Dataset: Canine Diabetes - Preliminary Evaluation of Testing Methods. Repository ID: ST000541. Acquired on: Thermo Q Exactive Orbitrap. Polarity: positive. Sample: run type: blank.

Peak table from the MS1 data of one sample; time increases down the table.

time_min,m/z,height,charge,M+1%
9.61,90.008,1.0e5,-,-
9.61,89.008,9.7e4,-,-
9.62,77.998,1.5e5,-,-
9.62,214.122,1.1e5,-,-
9.63,79.018,2.5e5,-,-
9.63,367.208,9.1e4,-,-
9.63,345.226,2.0e5,1,23
9.63,212.604,7.2e4,-,-
9.64,176.106,1.0e5,-,-
9.64,88.076,2.5e5,-,-
9.65,77.998,1.6e5,-,-
9.65,161.096,9.3e4,-,-
9.65,83.517,2.5e5,-,-
9.66,89.008,1.0e5,-,-
9.66,83.536,7.3e4,-,-
9.67,102.007,3.1e5,-,-
9.67,91.504,1.4e5,-,-
9.68,90.507,3.4e5,-,-
9.68,83.517,2.4e5,-,-
9.68,88.076,2.4e5,-,-
9.69,147.062,2.6e5,-,-
9.69,250.200,8.8e4,-,-
9.70,233.174,3.2e5,1,13
9.70,255.156,2.4e5,1,16
9.70,199.132,6.5e4,-,-
9.71,181.122,7.1e4,-,-
9.71,79.018,2.5e5,-,-
9.71,82.518,9.3e4,-,-
9.71,77.999,1.4e5,-,-
9.72,83.517,2.5e5,-,-
9.72,90.507,3.7e5,-,-
9.72,73.532,1.8e5,-,-
9.73,102.061,3.1e5,-,-
9.73,79.018,2.4e5,-,-
9.73,82.019,1.3e5,-,-
9.73,88.509,1.2e5,-,-
9.74,95.044,2.5e5,-,-
9.75,102.006,3.0e5,-,-
9.75,79.018,2.3e5,-,-
9.76,211.096,1.8e5,-,-
9.76,149.059,1.7e5,-,-
9.76,88.076,2.5e5,-,-
9.76,141.127,1.8e5,1,15
9.76,90.507,3.7e5,-,-
9.76,166.052,8.1e4,-,-
9.77,77.998,1.5e5,-,-
9.77,90.507,3.7e5,-,-
9.77,91.504,1.4e5,-,-
9.78,102.141,7.6e4,-,-
9.79,73.532,1.5e5,-,-
9.79,79.018,2.6e5,-,-
9.80,88.509,1.0e5,-,-
9.81,197.117,7.1e4,-,-
9.81,215.127,6.8e4,-,-
9.82,101.926,8.6e4,-,-
9.82,103.037,2.6e5,-,-
9.82,73.532,1.7e5,-,-
9.83,91.504,1.9e5,-,-
9.83,109.101,9.1e4,-,-
9.83,77.998,1.4e5,-,-
9.84,173.117,9.7e4,-,-
9.84,77.998,1.4e5,-,-
9.84,89.008,1.2e5,-,-
9.85,90.507,3.7e5,-,-
9.85,84.064,2.8e5,-,-
9.85,95.044,2.8e5,-,-
9.85,162.067,2.5e5,2,20
9.85,91.504,1.6e5,-,-
9.85,83.517,2.5e5,-,-
9.85,203.127,1.1e5,-,-
9.86,79.018,2.2e5,-,-
9.87,82.537,3.5e5,-,-
9.87,171.137,1.6e5,-,-
9.87,153.127,8.4e4,-,-
9.88,367.208,1.2e5,1,26
9.88,73.532,1.7e5,-,-
9.88,79.018,2.2e5,-,-
9.88,77.998,1.4e5,-,-
9.89,83.517,2.4e5,-,-
9.89,102.061,3.0e5,-,-
9.89,73.532,1.5e5,-,-
9.89,89.008,1.4e5,-,-
9.90,79.018,2.1e5,-,-
9.90,442.336,2.1e5,1,29
9.91,88.509,1.1e5,-,-
9.92,425.310,7.2e4,-,-
9.92,447.292,1.0e5,-,-
9.92,79.018,2.3e5,-,-
9.92,99.014,2.3e5,-,-
9.93,327.215,2.7e5,1,23
9.93,223.168,3.8e5,1,16
9.93,83.517,2.5e5,-,-
9.93,77.998,1.5e5,-,-
9.93,263.161,1.4e5,1,11
9.93,205.158,1.3e5,-,-
9.93,192.090,7.0e4,-,-
9.94,90.507,4.5e5,-,-
9.94,79.018,2.7e5,-,-
9.94,102.059,2.4e5,-,-
9.94,88.509,1.3e5,-,-
9.94,212.603,6.9e4,-,-
9.94,102.006,3.3e5,-,-
9.94,104.532,1.7e5,-,-
9.94,130.533,8.5e4,-,-
9.95,112.028,8.5e4,-,-
9.95,152.016,1.0e5,-,-
9.95,82.019,1.2e5,-,-
9.96,82.537,3.1e5,-,-
9.97,79.018,2.0e5,-,-
9.97,91.504,2.0e5,-,-
9.98,191.104,1.4e5,-,-
9.98,158.190,8.8e4,-,-
9.99,222.146,2.8e5,-,-
9.99,200.164,2.2e5,-,-
9.99,90.507,4.2e5,-,-
9.99,169.122,1.8e5,-,-
10.00,79.018,2.1e5,-,-
10.01,151.111,1.5e5,-,-
10.01,230.174,1.8e5,1,9
10.01,91.504,1.7e5,-,-
10.01,102.142,7.3e4,-,-
10.02,90.507,4.3e5,-,-
10.02,212.164,7.3e4,-,-
10.02,119.085,6.6e4,-,-
10.02,377.185,2.0e5,1,26
10.02,296.970,8.6e4,-,-
10.02,237.146,7.3e4,-,-
10.02,145.064,7.3e4,-,-
10.03,89.008,1.5e5,-,-
10.03,79.018,2.3e5,-,-
10.03,238.177,1.3e5,-,-
10.03,197.153,8.0e4,-,-
10.04,216.195,1.5e5,-,-
10.04,88.076,2.7e5,-,-
10.04,90.008,1.1e5,-,-
10.05,223.169,2.6e5,-,-
10.05,263.161,3.0e5,1,15
10.05,103.532,1.3e5,-,-
10.05,90.549,8.1e4,-,-
10.05,213.147,6.8e4,-,-
10.05,214.619,1.4e5,2,25
10.06,91.504,2.0e5,-,-
10.06,349.257,1.8e5,1,21
10.06,88.509,1.1e5,-,-
10.06,99.014,2.4e5,-,-
10.06,73.532,1.6e5,-,-
10.07,237.109,7.0e4,-,-
10.08,88.076,2.5e5,-,-
10.08,89.008,1.5e5,-,-
10.09,88.509,9.8e4,-,-
10.09,73.532,1.5e5,-,-
10.10,90.503,9.0e4,-,-
10.10,91.504,1.8e5,-,-
10.10,89.008,1.2e5,-,-
10.11,90.507,4.7e5,-,-
10.11,95.044,3.3e5,-,-
10.11,91.504,2.0e5,-,-
10.12,79.018,2.4e5,-,-
10.12,225.111,1.0e5,-,-
10.12,183.137,1.3e5,-,-
10.13,73.532,1.8e5,-,-
10.15,90.507,4.4e5,-,-
10.15,82.537,3.5e5,-,-
10.15,79.018,2.3e5,-,-
10.16,83.517,2.4e5,-,-
10.16,191.164,3.4e5,1,11
10.16,156.984,6.7e4,-,-
10.17,83.517,2.6e5,-,-
10.17,73.532,1.7e5,-,-
10.17,84.064,2.9e5,-,-
10.17,143.106,1.7e5,-,-
10.17,77.998,1.2e5,-,-
10.18,91.504,2.1e5,-,-
10.19,79.018,2.3e5,-,-
10.20,95.044,2.8e5,-,-
10.20,101.925,6.8e4,-,-
10.21,102.007,3.1e5,-,-
10.21,88.509,1.1e5,-,-
10.22,90.507,5.0e5,-,-
10.22,82.537,3.3e5,-,-
10.22,91.504,2.0e5,-,-
10.22,102.142,8.3e4,-,-
10.22,73.532,1.8e5,-,-
10.22,89.008,1.5e5,-,-
10.23,214.619,1.1e5,-,-
10.23,79.018,2.2e5,-,-
10.23,349.257,1.7e5,1,18
10.23,77.999,1.4e5,-,-
10.25,73.532,1.5e5,-,-
10.25,88.509,1.1e5,-,-
10.25,82.518,9.1e4,-,-
10.26,79.018,2.1e5,-,-
10.27,90.008,1.0e5,-,-
10.27,95.044,2.7e5,-,-
10.27,91.504,2.4e5,-,-
10.27,102.007,3.2e5,-,-
10.27,88.076,2.7e5,-,-
10.28,73.532,1.7e5,-,-
10.29,102.061,3.2e5,-,-
10.29,82.537,3.4e5,-,-
